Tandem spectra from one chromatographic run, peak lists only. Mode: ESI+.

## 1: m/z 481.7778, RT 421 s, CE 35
256.9011/671
401.1313/263
412.2902/188
423.3678/359
429.1248/203
435.1719/277
439.8977/392
441.0536/450
445.7437/189
460.0703/363
461.3154/938
463.8503/999
468.3119/567
472.1147/707

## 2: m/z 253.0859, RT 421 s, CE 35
98.9988/113
151.0526/423
175.1907/119
176.8330/205
181.0181/103
193.1347/123
197.1939/244
205.0691/105
207.1369/434
211.1915/187
211.9248/426
217.2377/191
225.0312/431
235.0584/999

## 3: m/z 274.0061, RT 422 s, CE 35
195.0671/71
228.1674/80
228.9910/95
230.0905/94
231.1711/122
231.9910/124
233.0125/999
244.1300/64
245.0292/86
245.9506/167
251.0176/96
252.1855/106
256.2274/300
259.9471/148

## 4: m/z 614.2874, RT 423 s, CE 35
286.2197/575
355.1867/404
504.7752/539
515.2573/408
520.3425/618
534.6925/314
551.9066/641
568.0662/357
571.0405/450
586.7435/713
593.0576/662
595.4875/625
597.2640/999
600.3498/467

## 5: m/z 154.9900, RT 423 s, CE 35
92.9815/76
95.1028/97
97.0261/208
108.9817/332
110.9064/343
111.9831/72
123.0450/67
127.1460/149
137.0373/999
137.8765/42

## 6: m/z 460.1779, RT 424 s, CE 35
177.0126/39
221.2798/79
346.1602/48
348.0679/41
374.2190/59
380.9611/65
388.1274/59
413.8667/90
419.1962/999
431.2994/79
441.6700/122
444.3907/60
446.3606/41
448.6887/86

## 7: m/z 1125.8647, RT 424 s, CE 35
1048.5800/999
1087.6189/506

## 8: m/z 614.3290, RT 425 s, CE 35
301.2090/999
415.3630/336
432.0840/392
470.1058/306
567.9051/660
568.6369/420
572.2891/132
573.1477/681
585.7552/190
596.0230/956
597.0920/683

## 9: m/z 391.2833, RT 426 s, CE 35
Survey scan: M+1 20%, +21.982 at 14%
148.9375/999
150.0590/478
167.0116/272
167.9698/72
260.1735/101
261.8329/54
279.1374/88
279.9803/202
334.1896/48
345.9877/64
346.9724/42
350.9508/52
373.8186/178
374.9029/217

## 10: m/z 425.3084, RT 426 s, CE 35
233.9985/81
284.9928/111
311.7834/233
331.3824/91
334.7578/121
370.3276/438
378.8874/273
382.7949/71
384.0936/488
396.8752/255
401.8148/348
407.0885/999
407.9444/135
422.9947/144

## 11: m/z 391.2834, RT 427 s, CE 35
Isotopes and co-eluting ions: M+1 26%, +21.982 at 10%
149.0676/999
150.0445/365
167.0167/208
168.1543/89
244.0916/67
279.0254/246
280.0148/235
302.7879/50
336.6781/50
346.0635/79
350.9218/50
364.3447/44
373.7955/120
382.9421/55

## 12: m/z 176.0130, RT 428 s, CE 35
130.0397/136
132.9695/79
134.0198/59
134.9835/480
136.9823/31
148.0309/192
152.9863/153
158.0004/999

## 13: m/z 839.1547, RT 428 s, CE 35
783.5873/620
795.5734/999
820.8354/361
822.0350/590

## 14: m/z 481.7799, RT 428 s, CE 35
226.2616/172
238.9744/248
257.1715/999
368.9033/196
407.1522/276
423.1022/173
437.4605/165
440.8967/554
460.5552/120
462.6885/175
463.8038/310
465.0602/105
472.5006/402
473.4202/116

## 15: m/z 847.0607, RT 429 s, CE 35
790.3084/859
792.5583/773
801.7484/203
804.4197/590
810.8074/949
820.5684/807
829.9451/999
833.3572/391
838.1257/389

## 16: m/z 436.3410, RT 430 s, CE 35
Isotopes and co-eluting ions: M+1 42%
148.8176/47
391.1011/999

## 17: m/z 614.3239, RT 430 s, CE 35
204.9758/235
309.1401/127
329.2609/386
480.0809/363
500.8015/224
552.4896/135
554.7206/171
557.7344/184
567.9756/307
568.8959/147
590.3013/161
595.7805/999
597.0443/301
599.8851/308

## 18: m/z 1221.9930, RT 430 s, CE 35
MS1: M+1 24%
666.2898/39
766.0177/69
767.2080/34
778.0888/37
866.1970/44
878.1852/100
879.5227/35
890.1335/122
891.2388/31
978.1721/252
990.1312/449
991.0729/55
1090.0996/999
1091.1377/84

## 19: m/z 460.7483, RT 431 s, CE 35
307.8140/40
370.1162/30
419.1414/999
442.5053/161
446.4898/42
449.2399/64
451.7570/60

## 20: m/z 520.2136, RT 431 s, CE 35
474.1691/891
476.2241/158
478.9699/999
496.4907/341
497.0920/263
497.8269/149
499.6791/944
502.3201/734

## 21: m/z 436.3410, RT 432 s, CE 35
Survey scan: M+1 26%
390.4555/147
391.1548/999

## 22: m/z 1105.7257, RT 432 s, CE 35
1046.4694/110
1070.0151/999

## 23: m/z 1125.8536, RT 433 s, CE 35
758.4508/119
1103.7231/999

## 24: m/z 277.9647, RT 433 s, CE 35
175.9472/30
221.0611/47
231.2141/88
232.0934/34
235.1620/999
236.0919/190
236.9189/374
247.9248/31
249.7922/68
259.2106/53
260.0745/123

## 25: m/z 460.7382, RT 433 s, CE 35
193.0602/32
208.0940/35
322.0460/62
359.2578/35
369.1892/46
381.8208/66
397.1143/58
406.2257/40
415.2148/41
419.1891/999
423.8275/31
436.9118/38
439.8564/76
442.9379/162

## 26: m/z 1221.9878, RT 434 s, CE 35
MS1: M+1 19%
554.2881/42
766.1706/109
856.4054/60
865.9622/82
878.0900/327
879.3018/45
890.2091/203
978.2219/413
979.1509/93
990.1196/672
991.2047/60
1070.0294/63
1090.0916/999
1091.2961/139

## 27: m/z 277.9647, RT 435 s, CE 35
177.0671/35
219.0736/55
231.1093/44
232.0490/54
235.1650/999
236.2845/216
237.0975/346
260.1697/139

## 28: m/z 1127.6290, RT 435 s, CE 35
949.0333/999
953.6289/931
1039.6107/420

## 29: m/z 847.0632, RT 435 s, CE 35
757.5430/999
801.1951/539
828.9124/210

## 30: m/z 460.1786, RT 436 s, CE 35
250.1255/45
323.3769/50
357.9783/51
379.8455/72
398.0479/31
415.0980/56
419.1879/999
423.7520/103
429.3150/41
431.4723/106
436.6947/65
442.6568/156
450.6531/58
456.2614/43

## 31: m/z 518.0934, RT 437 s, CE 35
162.0833/349
424.0009/280
438.8911/212
446.0552/212
461.9119/64
471.5392/337
474.6512/323
488.2366/253
494.0200/119
500.1729/999

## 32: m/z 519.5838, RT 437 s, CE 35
271.0303/621
281.1718/699
299.1626/427
412.3808/462
423.1420/337
431.3005/699
438.7176/568
448.0824/730
449.9965/344
455.1673/661
477.9571/999
500.1207/675
501.8131/636
503.0630/879

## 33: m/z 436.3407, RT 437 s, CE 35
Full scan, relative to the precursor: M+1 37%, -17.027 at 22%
149.1652/63
260.8741/54
262.1587/33
308.1657/30
378.1456/35
390.9173/169
392.1097/999
395.9952/77
401.2875/46
419.0265/221
425.3750/113
428.3603/51

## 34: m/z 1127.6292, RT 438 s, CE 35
1109.7162/999

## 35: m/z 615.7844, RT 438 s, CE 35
317.1984/174
469.3243/242
500.2484/76
508.7866/256
513.7844/114
569.0849/430
569.9167/193
572.3332/272
590.0605/631
592.5466/264
597.6774/999
598.3671/159
604.5034/299
606.5224/680

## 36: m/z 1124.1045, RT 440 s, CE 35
678.0796/135
678.8831/100
790.1183/395
880.4357/60
890.0349/46
891.3669/115
893.2589/540
991.2122/729
991.8521/40
993.1361/115
1020.5247/999
1044.3599/140
1065.6863/130
1106.4771/85

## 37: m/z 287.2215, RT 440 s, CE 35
125.0659/140
175.0771/120
187.0771/127
199.1656/151
203.0794/950
222.8396/142
225.0635/530
226.9928/223
241.0341/209
243.0845/135
246.0001/525
259.1767/221
269.1884/999
270.1170/112

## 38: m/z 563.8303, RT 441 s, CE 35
225.2744/157
389.1960/367
432.7321/168
470.9009/131
475.3651/131
491.1850/509
517.8289/384
519.4429/150
521.0145/639
522.5840/999
542.7217/258
545.2140/314
545.9364/497
554.7553/516

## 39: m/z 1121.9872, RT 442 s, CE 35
646.2642/33
678.2761/34
679.1650/39
769.7095/31
778.4691/38
870.4119/35
878.1107/198
879.2845/71
890.0505/110
990.0908/999
991.0437/43

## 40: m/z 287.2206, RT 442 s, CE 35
131.0483/95
186.9577/132
203.0329/997
213.1638/87
217.1593/133
222.9150/371
225.0951/374
241.1449/228
246.0306/219
258.3265/80
259.1654/177
263.7051/157
269.0107/999
278.0955/181

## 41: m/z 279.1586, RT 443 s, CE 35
148.9853/541
151.1673/43
167.0151/794
201.2250/110
204.8778/999
215.1023/98
219.2571/52
232.9819/303
235.1252/64
237.7518/398
243.1067/43
255.9074/67
261.0953/457
262.0319/54

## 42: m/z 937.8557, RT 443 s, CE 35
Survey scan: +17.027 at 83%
373.4130/359
417.0843/691
683.3450/269
865.5369/913
867.6390/604
886.1921/254
893.5659/577
907.0806/999
910.5357/299
919.5917/269

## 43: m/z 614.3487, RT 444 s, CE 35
282.2753/226
459.4880/629
467.7602/513
485.2028/556
525.5452/330
568.4710/693
571.7034/406
573.3288/859
574.8372/290
579.4097/410
585.1816/255
593.8636/999
596.1913/618
596.9910/453

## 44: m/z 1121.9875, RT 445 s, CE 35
666.0560/35
765.9617/45
778.0988/77
778.9915/60
858.2883/43
878.1630/244
890.2566/409
970.1974/43
990.1047/999
991.4028/180

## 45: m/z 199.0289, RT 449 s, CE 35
68.9504/181
80.9863/173
82.9020/294
92.9504/118
95.0423/130
97.0380/265
100.0398/113
107.0844/177
110.9789/192
114.0096/107
121.0574/143
157.9562/999
163.1527/73
181.1496/110

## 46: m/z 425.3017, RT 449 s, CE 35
148.9857/257
278.1909/181
281.9814/116
301.1929/124
369.1012/142
378.9631/350
379.9835/357
383.9367/999
394.7820/293
399.2862/229
401.7784/163
407.1324/494
408.0880/147
414.9038/295

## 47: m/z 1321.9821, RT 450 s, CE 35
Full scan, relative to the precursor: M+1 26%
541.9186/46
666.2876/38
766.1829/66
858.2603/52
867.2677/34
878.2029/275
966.0903/77
978.1621/206
990.3392/314
1078.1595/172
1090.2241/999
1091.3916/37
1190.1111/997
1191.0208/87

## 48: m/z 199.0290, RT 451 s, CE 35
69.0659/181
81.0669/136
82.9579/289
86.0227/91
93.0440/139
95.0760/168
97.0426/296
100.0247/112
107.0891/165
111.1132/167
121.0378/197
128.1154/92
157.9281/999
181.0491/115

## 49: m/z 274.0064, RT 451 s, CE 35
115.1026/49
130.0960/62
146.9411/84
163.1844/88
198.9594/71
209.9256/77
216.0598/54
227.9397/203
229.0239/58
232.9234/999
245.2612/51
250.9229/137
256.0815/729
259.2472/53

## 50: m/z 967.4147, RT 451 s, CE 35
815.4072/318
833.1109/137
853.9214/240
894.4250/269
908.9211/351
924.8079/248
941.5156/175
958.1973/999
967.4286/670

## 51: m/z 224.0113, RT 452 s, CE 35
149.1963/47
152.0080/56
153.1928/70
164.9293/85
176.9959/92
178.0794/133
182.8759/999
195.1036/76
205.2571/119
206.1458/175
207.0663/387
208.0151/405
209.0864/93
209.9546/38

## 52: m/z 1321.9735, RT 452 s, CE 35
744.2552/42
866.2179/116
878.0990/271
958.1152/54
969.9778/63
978.0463/476
978.7510/172
990.2201/559
1078.0505/170
1079.2297/46
1090.1162/737
1091.1484/47
1190.2389/999
1191.1797/50

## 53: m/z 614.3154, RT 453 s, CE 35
286.9770/607
478.4921/999
540.2658/359
556.8262/263
559.9391/856
576.9561/588
588.1522/270
590.5179/302
594.4622/892
595.8284/321

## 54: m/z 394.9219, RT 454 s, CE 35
239.2072/122
283.1033/214
319.9941/221
338.9820/358
347.8741/237
349.3041/220
353.7757/999
364.1705/196
367.0485/368
368.2234/179
372.0871/233
373.7111/511
377.0050/900
377.7124/235

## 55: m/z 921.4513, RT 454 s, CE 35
678.3054/598
770.4030/99
790.1781/999
857.9351/118
877.2462/69
878.6920/91
902.8295/51
907.3531/392

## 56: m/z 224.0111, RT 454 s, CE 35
153.0937/58
178.1321/46
179.9720/41
182.9752/999
193.1904/58
195.0159/100
196.1720/75
200.9108/86
205.1313/137
206.1247/182
207.0717/257
207.9783/220
209.0283/50
210.0410/65

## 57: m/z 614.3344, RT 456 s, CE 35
344.1319/82
533.9722/155
549.8986/112
552.2637/999
554.3541/314
582.5541/139
584.7228/110
587.1027/655
595.7376/999
596.9464/857
604.3754/714
606.0639/780

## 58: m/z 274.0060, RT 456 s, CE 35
126.9866/51
175.2145/135
175.9308/53
178.0046/31
203.0723/76
214.9858/104
217.0644/36
231.2335/48
232.9327/999
237.2592/32
244.7435/77
255.1812/286
256.1404/245

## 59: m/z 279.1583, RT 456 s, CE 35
149.0033/564
166.9302/999
201.1255/93
204.8875/955
215.0496/215
233.0509/387
236.1137/56
238.1143/236
243.1386/51
251.1978/112
252.0040/48
255.7724/76
261.0359/776
266.8878/81

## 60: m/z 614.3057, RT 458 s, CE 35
309.8997/196
357.3218/177
507.0107/444
528.2474/322
542.7905/189
560.9792/463
568.1971/407
578.6407/315
583.3845/228
588.7886/183
590.7009/371
593.0126/304
595.9540/531
596.8359/999

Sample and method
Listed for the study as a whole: Petroselinum crispum, blank sample
Instrument: LTQ-FT (Thermo Fisher Scientific)
Sample: cultivar: Paramount; organism: Petroselinum crispum; tissue: root; treatment: cultivation shelf grown
Data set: LC-MS analysis of parsley
